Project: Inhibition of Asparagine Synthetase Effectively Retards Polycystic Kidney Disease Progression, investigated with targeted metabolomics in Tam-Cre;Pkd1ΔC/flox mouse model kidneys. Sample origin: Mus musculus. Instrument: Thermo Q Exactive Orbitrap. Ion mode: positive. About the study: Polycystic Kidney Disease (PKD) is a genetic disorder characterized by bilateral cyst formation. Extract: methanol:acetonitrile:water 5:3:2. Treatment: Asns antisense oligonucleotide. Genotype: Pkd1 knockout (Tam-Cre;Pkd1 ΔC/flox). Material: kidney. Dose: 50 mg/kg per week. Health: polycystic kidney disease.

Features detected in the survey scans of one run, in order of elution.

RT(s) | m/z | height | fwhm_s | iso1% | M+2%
225 | 393.298 | 5.2e5 | 3 | 28 | -
225 | 448.291 | 1.2e5 | 2 | - | -
225 | 258.146 | 8.9e4 | 2 | - | -
225 | 770.063 | 8.4e4 | 1 | - | -
225 | 748.528 | 8.0e4 | 2 | - | -
225 | 777.562 | 6.9e4 | 1 | - | -
225 | 738.506 | 6.6e4 | 2 | - | -
225 | 90.977 | 1.5e6 | 1 | - | -
225 | 830.570 | 1.2e6 | 4 | 60 | -
225 | 828.552 | 1.0e6 | 2 | 53 | -
225 | 756.552 | 9.5e5 | 2 | 42 | -
225 | 768.555 | 8.8e5 | 5 | 56 | 22
225 | 764.523 | 6.6e5 | 5 | 47 | -
225 | 724.528 | 6.4e5 | 4 | 43 | -
225 | 158.964 | 6.3e5 | 2 | - | -
225 | 362.926 | 4.1e5 | 1 | - | -
225 | 88.112 | 3.9e5 | 2 | - | -
225 | 792.556 | 3.6e5 | 2 | - | -
225 | 750.543 | 3.5e5 | 6 | - | -
225 | 790.537 | 3.4e5 | 2 | 43 | -
225 | 69.045 | 3.2e5 | 3 | - | -
225 | 793.560 | 3.2e5 | 2 | 63 | -
225 | 752.560 | 2.8e5 | 3 | - | -
225 | 294.939 | 2.8e5 | 2 | - | -
225 | 430.914 | 2.7e5 | 1 | - | -
225 | 762.506 | 2.6e5 | 2 | 47 | -
225 | 848.538 | 2.5e5 | 1 | 59 | -
225 | 840.589 | 2.5e5 | 2 | 57 | -
225 | 872.539 | 2.4e5 | 1 | 54 | -
225 | 786.505 | 2.1e5 | 2 | 54 | -
225 | 118.123 | 2.0e5 | 1 | - | -
225 | 754.537 | 1.9e5 | 2 | 48 | -
225 | 243.942 | 1.9e5 | 1 | - | -
225 | 838.573 | 1.8e5 | 2 | 72 | -
225 | 544.340 | 1.7e5 | 4 | 36 | -
225 | 746.510 | 1.7e5 | 2 | 39 | -
225 | 793.053 | 1.6e5 | 2 | - | -
225 | 107.967 | 1.5e5 | 1 | - | -
225 | 498.901 | 1.5e5 | 1 | - | -
225 | 896.539 | 1.4e5 | 2 | - | -
225 | 783.070 | 1.4e5 | 1 | - | -
225 | 788.522 | 1.3e5 | 1 | 53 | -
225 | 781.053 | 1.2e5 | 2 | - | -
225 | 805.053 | 1.2e5 | 1 | - | -
225 | 774.543 | 1.2e5 | 2 | 67 | -
225 | 141.102 | 1.2e5 | 3 | - | -
225 | 162.907 | 1.2e5 | 1 | - | -
225 | 824.537 | 1.1e5 | 1 | - | -
225 | 812.558 | 1.1e5 | 2 | 77 | -
225 | 856.585 | 1.1e5 | 2 | 54 | -
225 | 802.536 | 1.0e5 | 1 | - | -
225 | 743.542 | 1.0e5 | 2 | - | -
225 | 86.729 | 1.0e5 | 1 | - | -
225 | 798.064 | 9.8e4 | 1 | - | -
225 | 788.558 | 8.6e4 | 2 | - | -
225 | 855.573 | 8.3e4 | 1 | - | -
225 | 800.557 | 7.6e4 | 2 | - | -
225 | 898.554 | 7.4e4 | 2 | - | -
225 | 821.624 | 7.1e4 | 1 | - | -
225 | 566.322 | 6.8e4 | 3 | - | -
225 | 207.124 | 6.8e4 | 2 | - | -
226 | 814.573 | 1.2e6 | 2 | 46 | -
226 | 810.601 | 8.9e5 | 4 | 46 | -
226 | 165.113 | 6.0e5 | 4 | - | -
226 | 725.557 | 5.6e5 | 2 | 36 | -
226 | 568.340 | 3.8e5 | 2 | - | -
226 | 330.204 | 3.5e5 | 1 | - | -
226 | 819.610 | 3.3e5 | 4 | - | -
226 | 121.966 | 3.3e5 | 1 | - | -
226 | 130.159 | 2.9e5 | 1 | - | -
226 | 289.177 | 2.8e5 | 1 | - | -
226 | 86.953 | 2.7e5 | 4 | - | -
226 | 852.552 | 2.5e5 | 2 | 55 | -
226 | 790.575 | 2.5e5 | 5 | - | -
226 | 84.286 | 2.4e5 | 5 | - | -
226 | 242.925 | 2.3e5 | 1 | - | -
226 | 194.118 | 2.3e5 | 2 | - | -
226 | 723.542 | 2.0e5 | 2 | - | -
226 | 115.123 | 1.9e5 | 2 | - | -
226 | 772.526 | 1.9e5 | 2 | - | -
226 | 103.956 | 1.8e5 | 1 | - | -
226 | 413.885 | 1.8e5 | 1 | - | -
226 | 795.069 | 1.8e5 | 1 | 83 | -
226 | 178.123 | 1.7e5 | 1 | - | -
226 | 806.061 | 1.7e5 | 1 | 72 | -
226 | 249.915 | 1.5e5 | 1 | - | -
226 | 206.140 | 1.5e5 | 1 | - | -
226 | 782.061 | 1.5e5 | 1 | - | -
226 | 248.164 | 1.4e5 | 1 | - | -
226 | 811.669 | 1.4e5 | 1 | 60 | -
226 | 158.154 | 1.4e5 | 2 | - | -
226 | 796.584 | 1.4e5 | 2 | - | -
226 | 590.322 | 1.4e5 | 2 | 48 | -
226 | 819.069 | 1.3e5 | 2 | - | -
226 | 817.053 | 1.3e5 | 2 | 118 | -
226 | 136.062 | 1.2e5 | 2 | - | -
226 | 216.923 | 1.2e5 | 2 | - | -
226 | 87.064 | 1.1e5 | 1 | - | -
226 | 122.097 | 1.1e5 | 2 | - | -
226 | 745.594 | 9.9e4 | 1 | - | -
226 | 441.189 | 9.6e4 | 1 | - | -
226 | 84.398 | 9.6e4 | 2 | - | -
226 | 815.701 | 8.7e4 | 2 | - | -
226 | 342.264 | 8.0e4 | 1 | - | -
226 | 745.558 | 8.0e4 | 2 | - | -
226 | 81.619 | 7.8e4 | 2 | - | -
226 | 84.510 | 7.7e4 | 2 | - | -
226 | 594.317 | 7.2e4 | 1 | - | -
226 | 87.401 | 7.0e4 | 1 | - | -
226 | 261.131 | 7.0e4 | 4 | - | -
226 | 104.107 | 6.8e4 | 3 | - | -
226 | 717.526 | 6.7e4 | 2 | - | -
226 | 200.972 | 1.4e6 | 2 | - | -
226 | 230.140 | 1.4e6 | 1 | - | -
226 | 353.220 | 4.9e5 | 1 | - | -
226 | 194.154 | 4.6e5 | 1 | - | -
226 | 221.994 | 4.2e5 | 1 | - | -
226 | 796.526 | 3.2e5 | 1 | 48 | -
226 | 312.193 | 3.1e5 | 1 | - | -
226 | 766.574 | 2.7e5 | 5 | 59 | -
226 | 222.954 | 2.6e5 | 1 | - | -
226 | 820.526 | 2.5e5 | 1 | 65 | -
226 | 844.525 | 1.9e5 | 1 | - | -
226 | 123.964 | 1.7e5 | 1 | - | -
226 | 213.142 | 1.6e5 | 2 | - | -
226 | 158.096 | 1.4e5 | 9 | - | -
226 | 572.335 | 1.3e5 | 2 | - | -
226 | 150.128 | 1.2e5 | 2 | - | -
226 | 837.620 | 9.9e4 | 2 | - | -
226 | 813.621 | 9.9e4 | 1 | - | -
226 | 154.990 | 1.4e6 | 2 | - | -
226 | 118.086 | 1.1e6 | 1 | - | -
226 | 224.988 | 8.6e5 | 2 | - | -
226 | 354.932 | 7.0e5 | 2 | - | -
226 | 182.962 | 6.3e5 | 2 | - | -
226 | 226.216 | 2.5e5 | 1 | - | -
227 | 241.204 | 1.2e6 | 1 | 30 | -
227 | 118.527 | 9.0e5 | 1 | - | -
227 | 785.589 | 7.1e5 | 5 | - | -
227 | 315.929 | 4.8e5 | 1 | - | -
227 | 398.725 | 4.6e5 | 3 | - | -
227 | 102.509 | 3.9e5 | 3 | - | -
227 | 304.300 | 1.8e5 | 1 | - | -
227 | 133.530 | 1.6e6 | 2 | - | -
227 | 91.009 | 1.4e6 | 2 | - | -
227 | 228.008 | 1.2e6 | 2 | - | -
227 | 113.528 | 1.0e6 | 2 | - | -
227 | 95.044 | 9.8e5 | 2 | - | -
227 | 143.981 | 9.2e5 | 2 | - | -
227 | 332.916 | 8.7e5 | 1 | - | -
227 | 334.912 | 7.2e5 | 2 | - | -
227 | 187.981 | 6.8e5 | 2 | - | -
227 | 291.890 | 6.1e5 | 1 | - | -
227 | 293.885 | 5.9e5 | 1 | - | -
227 | 118.028 | 5.9e5 | 2 | - | -
227 | 190.978 | 5.9e5 | 2 | - | -
227 | 101.010 | 5.0e5 | 3 | - | -
227 | 114.518 | 3.8e5 | 2 | - | -
227 | 152.047 | 3.2e5 | 1 | - | -
227 | 208.015 | 3.0e5 | 2 | - | -
227 | 113.515 | 2.9e5 | 2 | - | -
227 | 92.005 | 2.8e5 | 2 | - | -
227 | 778.575 | 2.3e5 | 4 | - | -
227 | 390.727 | 1.7e5 | 1 | - | -
227 | 330.916 | 1.6e6 | 1 | - | -
227 | 142.991 | 1.5e6 | 2 | - | -
227 | 117.960 | 1.4e6 | 3 | - | -
227 | 289.889 | 1.3e6 | 2 | - | -
227 | 120.026 | 1.3e6 | 2 | - | -
227 | 161.970 | 1.3e6 | 2 | - | -
227 | 100.011 | 1.2e6 | 2 | - | -
227 | 145.954 | 1.2e6 | 2 | - | -
227 | 133.033 | 1.1e6 | 2 | - | -
227 | 112.517 | 1.0e6 | 2 | - | -
227 | 92.503 | 1.0e6 | 2 | - | -
227 | 181.014 | 1.0e6 | 2 | - | -
227 | 108.518 | 9.7e5 | 2 | - | -
227 | 69.994 | 9.2e5 | 1 | - | -
227 | 113.518 | 8.7e5 | 2 | - | -
227 | 101.012 | 8.7e5 | 1 | - | -
227 | 78.999 | 8.6e5 | 2 | - | -
227 | 94.546 | 7.4e5 | 2 | - | -
227 | 120.526 | 6.8e5 | 2 | - | -
227 | 211.010 | 6.4e5 | 2 | - | -
227 | 732.554 | 6.3e5 | 4 | - | -
227 | 91.006 | 6.0e5 | 2 | - | -
227 | 121.023 | 5.7e5 | 2 | - | -
227 | 332.911 | 5.6e5 | 2 | - | -
227 | 123.040 | 5.1e5 | 2 | - | -
227 | 183.010 | 5.0e5 | 2 | - | -
227 | 92.006 | 4.8e5 | 2 | - | -
227 | 163.965 | 4.8e5 | 2 | - | -
227 | 106.520 | 4.7e5 | 2 | - | -
227 | 70.991 | 4.5e5 | 3 | - | -
227 | 142.984 | 4.4e5 | 2 | - | -
227 | 119.515 | 4.3e5 | 2 | - | -
227 | 307.900 | 4.1e5 | 2 | - | -
227 | 83.536 | 3.9e5 | 3 | - | -
227 | 169.984 | 3.5e5 | 1 | - | -
227 | 411.732 | 3.0e5 | 2 | - | -
